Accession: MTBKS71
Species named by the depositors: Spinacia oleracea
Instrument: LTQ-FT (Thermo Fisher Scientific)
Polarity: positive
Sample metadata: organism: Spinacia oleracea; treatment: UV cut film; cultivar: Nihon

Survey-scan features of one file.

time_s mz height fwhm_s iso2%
1376 502.563 1.5e4 21 -
1376 921.350 1.4e4 23 -
1376 368.550 1.0e4 27 -
1376 382.030 8.8e3 59 -
1378 490.229 2.9e4 9 -
1378 1282.885 2.5e4 9 -
1378 236.184 2.3e4 14 -
1378 962.416 2.1e4 7 -
1378 460.700 1.4e4 17 -
1378 935.957 1.3e4 9 -
1378 308.001 1.2e4 17 -
1378 962.166 1.2e4 7 -
1378 860.361 1.0e4 9 -
1380 522.249 2.6e4 13 -
1380 350.117 2.4e4 93 -
1380 962.667 2.4e4 7 -
1380 1123.682 2.2e4 65 -
1380 789.754 1.8e4 7 -
1380 425.257 1.4e4 21 -
1380 391.151 9.5e3 6 -
1381 967.264 1.1e4 8 -
1381 709.273 1.1e4 8 -
1384 699.178 1.8e4 10 -
1384 810.387 1.4e4 142 -
1384 266.233 9.0e3 33 -
1385 930.906 2.2e4 6 -
1385 1240.876 2.0e4 6 -
1385 691.014 1.9e4 14 -
1385 460.682 1.1e4 31 -
1385 931.151 1.0e4 8 -
1385 309.998 9.6e3 23 -
1385 368.545 8.4e3 14 -
1387 425.093 3.0e4 8 -
1387 650.267 2.4e4 12 -
1387 394.879 1.5e4 23 -
1387 460.691 1.4e4 27 -
1387 506.203 9.8e3 8 -
1387 368.555 9.4e3 27 -
1389 614.249 2.3e4 25 -
1389 789.746 1.8e4 10 -
